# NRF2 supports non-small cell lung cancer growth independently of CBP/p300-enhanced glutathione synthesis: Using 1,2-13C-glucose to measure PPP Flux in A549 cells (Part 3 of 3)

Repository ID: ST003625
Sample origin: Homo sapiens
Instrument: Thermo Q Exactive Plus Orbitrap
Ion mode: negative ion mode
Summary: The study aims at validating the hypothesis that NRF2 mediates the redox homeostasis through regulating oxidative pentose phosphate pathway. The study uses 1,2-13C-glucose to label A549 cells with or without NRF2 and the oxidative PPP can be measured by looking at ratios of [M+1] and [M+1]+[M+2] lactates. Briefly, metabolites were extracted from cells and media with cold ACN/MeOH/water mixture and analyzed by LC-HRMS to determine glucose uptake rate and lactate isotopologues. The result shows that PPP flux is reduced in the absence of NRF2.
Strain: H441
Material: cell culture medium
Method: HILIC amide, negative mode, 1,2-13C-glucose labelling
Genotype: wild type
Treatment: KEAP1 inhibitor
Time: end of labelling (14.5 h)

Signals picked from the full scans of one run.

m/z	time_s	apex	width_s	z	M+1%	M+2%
122.035	59	4.7e5	3	-	-	-
134.035	59	4.1e5	1	-	-	-
146.071	59	3.8e5	3	-	-	-
178.061	59	3.2e5	2	-	-	-
352.224	59	2.7e5	3	-	-	-
183.067	59	2.5e5	2	-	-	-
210.078	59	2.4e5	3	-	-	-
185.082	59	2.3e5	2	-	-	-
107.037	59	2.2e5	2	-	-	-
169.051	59	1.8e5	2	-	-	-
374.281	59	1.4e5	2	-	-	-
119.060	59	1.4e5	5	-	-	-
201.077	59	1.2e5	3	-	-	-
123.066	59	1.0e5	10	-	-	-
191.093	59	1.0e5	2	-	-	-
241.217	60	9.9e5	3	1	14	-
317.212	60	1.4e5	3	-	-	-
165.022	60	1.0e5	11	-	-	-
323.189	60	1.0e5	3	-	-	-
119.034	60	8.8e5	12	-	-	-
297.243	60	7.5e5	4	1	24	-
158.060	60	2.6e5	2	-	-	-
248.846	60	2.5e5	4	-	-	-
255.367	60	1.0e5	3	-	-	-
101.023	60	3.7e5	4	-	-	-
207.011	60	2.8e5	4	-	-	-
492.181	60	2.8e5	5	-	-	-
445.199	60	1.4e5	2	-	-	-
305.082	60	1.2e5	2	-	-	-
225.185	60	1.0e5	4	-	-	-
277.181	60	2.7e5	3	1	24	-
333.220	60	1.4e5	3	-	-	-
91.029	61	1.5e6	3	-	-	-
454.051	61	1.8e5	2	1	37	-
390.847	61	1.7e5	14	-	-	-
117.927	61	9.6e5	10	1	8	-
134.894	61	7.0e5	1	-	-	-
114.933	61	3.8e5	6	-	-	-
199.006	61	1.5e5	3	-	-	-
138.018	61	2.8e5	3	-	-	-
300.262	61	1.5e5	3	-	-	-
211.046	61	1.9e5	3	-	-	-
226.060	62	2.1e5	3	-	-	-
299.259	62	8.4e5	3	-	-	-
166.039	62	6.0e5	3	-	-	-
269.212	62	5.1e5	3	1	16	-
199.170	62	4.1e5	5	-	-	-
149.008	62	2.7e5	3	-	-	-
241.039	62	9.4e5	3	-	-	-
155.070	62	1.1e5	10	-	-	-
92.024	62	9.1e5	5	-	-	-
90.008	62	8.0e5	1	-	-	-
68.013	62	5.7e5	3	-	-	-
117.020	62	4.3e5	2	-	-	-
380.033	62	4.1e5	3	1	26	16
447.134	62	3.7e5	3	1	30	-
66.008	62	3.6e5	1	-	-	-
122.035	62	3.1e5	3	-	-	-
263.165	62	2.7e5	3	1	16	-
93.008	62	2.1e5	1	-	-	-
158.046	62	2.0e5	2	-	-	-
93.019	62	1.7e5	1	-	-	-
143.035	62	1.6e5	1	-	-	-
115.029	62	1.6e5	1	-	-	-
169.051	62	1.5e5	1	-	-	-
119.024	62	1.5e5	2	-	-	-
174.078	62	1.5e5	1	-	-	-
242.038	62	1.2e5	3	-	-	-
182.046	62	1.2e5	2	-	-	-
170.046	62	1.1e5	2	-	-	-
151.039	63	3.6e5	3	-	-	-
353.014	63	2.1e5	2	-	-	-
135.044	63	1.8e5	3	-	-	-
315.229	63	1.4e5	3	-	-	-
121.028	63	5.1e5	3	-	-	-
96.959	63	3.6e5	3	-	-	-
249.100	63	2.9e5	5	-	-	-
293.176	64	1.1e6	3	1	21	-
132.056	64	7.5e5	2	-	-	-
95.024	64	3.5e5	6	-	-	-
356.172	64	1.1e5	3	-	-	-
253.144	64	1.0e5	3	-	-	-
208.934	64	2.6e5	7	-	-	-
271.228	64	2.5e5	4	1	16	-
195.905	64	1.8e5	6	-	-	-
210.931	64	1.2e5	6	-	-	-
347.199	64	1.1e5	3	-	-	-
194.905	65	1.2e6	7	-	-	-
248.846	65	2.8e5	4	-	-	-
132.922	65	1.1e5	7	-	-	-
145.051	65	1.3e6	3	-	-	-
131.035	65	8.8e5	2	1	6	-
133.051	65	8.6e5	3	-	-	-
157.051	65	7.1e5	3	-	-	-
90.008	65	5.3e5	1	-	-	-
66.008	65	4.7e5	1	-	-	-
147.066	65	4.7e5	3	-	-	-
122.035	65	4.3e5	4	-	-	-
134.071	65	2.9e5	3	-	-	-
104.024	65	2.8e5	1	-	-	-
198.078	65	2.7e5	3	-	-	-
146.071	65	2.5e5	3	-	-	-
67.029	65	1.8e5	2	-	-	-
200.093	65	1.8e5	6	-	-	-
162.066	65	1.7e5	3	-	-	-
185.082	65	1.7e5	3	-	-	-
161.046	65	1.7e5	2	-	-	-
93.008	65	1.4e5	1	-	-	-
65.997	65	1.2e5	1	-	-	-
272.883	65	1.7e5	5	-	-	-
80.024	65	1.1e5	3	-	-	-
171.067	66	6.6e5	6	1	9	-
186.078	66	5.9e5	3	1	11	-
172.062	66	3.4e5	2	-	-	-
225.089	66	2.0e5	6	-	-	-
156.056	66	1.7e5	2	-	-	-
191.093	66	1.0e5	2	-	-	-
227.105	66	9.7e4	4	-	-	-
130.991	66	4.9e5	1	-	-	-
157.122	66	1.3e6	3	1	10	-
97.039	66	6.1e5	4	-	-	-
237.089	67	1.1e5	3	-	-	-
249.100	67	2.9e5	3	-	-	-
221.874	67	1.1e5	2	-	-	-
129.990	67	1.1e5	5	-	-	-
225.926	68	9.6e5	3	-	-	-
243.899	68	1.3e5	2	-	-	-
130.991	68	1.4e6	2	-	-	-
134.893	68	1.3e6	2	-	-	-
136.890	68	3.7e5	6	-	-	-
259.166	68	1.8e5	3	-	-	-
162.913	68	1.4e5	2	-	-	-
161.913	68	1.4e6	3	-	-	-
129.054	68	6.0e5	1	-	-	-
383.881	68	3.2e5	15	-	-	-
381.881	68	3.0e5	20	-	-	-
115.919	68	1.4e5	4	-	-	-
353.049	68	5.1e5	3	1	18	-
315.254	68	2.8e5	3	-	-	-
458.010	68	2.5e5	3	-	-	-
560.876	68	1.2e5	6	-	-	-
134.893	69	1.2e6	3	-	-	-
130.991	69	1.1e6	3	-	-	-
242.007	69	2.0e5	2	-	-	-
401.088	69	1.8e5	3	1	23	-
239.032	69	1.3e5	2	-	-	-
243.018	69	1.2e5	2	-	-	-
225.007	69	1.1e6	3	-	-	-
306.014	69	5.0e5	2	-	-	-
143.107	69	4.1e5	8	1	16	-
135.894	69	1.4e5	7	-	-	-
209.118	70	4.7e5	3	-	-	-
226.006	70	1.7e5	2	-	-	-
227.004	70	1.3e5	3	-	-	-
133.051	70	9.0e5	1	-	-	-
106.004	70	1.9e5	1	-	-	-
248.846	70	2.9e5	5	-	-	-
97.039	71	7.1e5	2	-	-	-
68.013	71	6.1e5	3	-	-	-
122.035	71	4.6e5	3	-	-	-
104.024	71	4.3e5	2	-	-	-
161.082	71	3.3e5	4	-	-	-
175.062	71	3.2e5	4	-	-	-
149.046	71	2.8e5	4	-	-	-
67.029	71	2.3e5	2	-	-	-
161.046	71	1.7e5	7	-	-	-
65.997	71	1.6e5	2	-	-	-
81.044	71	1.3e5	4	-	-	-
192.077	71	1.3e5	5	-	-	-
140.045	71	9.6e4	4	-	-	-
163.062	72	6.5e5	4	-	-	-
211.073	72	1.2e5	5	-	-	-
124.050	72	1.3e6	5	-	-	-
157.051	72	8.2e5	4	-	-	-
123.055	72	6.1e5	4	1	7	-
148.051	72	5.9e5	4	-	-	-
173.082	72	3.5e5	4	-	-	-
198.078	72	3.0e5	4	1	12	-
213.089	72	2.7e5	4	-	-	-
177.077	72	2.6e5	5	-	-	-
205.072	72	1.9e5	4	-	-	-
106.075	72	1.7e5	3	-	-	-
190.073	72	1.6e5	2	-	-	-
165.077	72	1.5e5	2	-	-	-
146.054	72	1.2e5	6	-	-	-
117.927	72	5.8e5	6	-	-	-
249.100	72	3.0e5	3	-	-	-
95.951	73	1.3e5	8	-	-	-
171.067	73	8.2e5	4	-	-	-
90.008	73	4.4e5	2	-	-	-
172.062	73	4.1e5	4	-	-	-
200.093	73	2.5e5	4	-	-	-
225.089	73	2.5e5	4	-	-	-
117.019	73	2.4e5	2	-	-	-
212.094	73	2.0e5	4	-	-	-
210.078	73	1.9e5	4	-	-	-
237.089	73	1.8e5	2	-	-	-
156.056	73	1.7e5	4	-	-	-
174.078	73	1.6e5	4	-	-	-
173.046	73	1.5e5	3	-	-	-
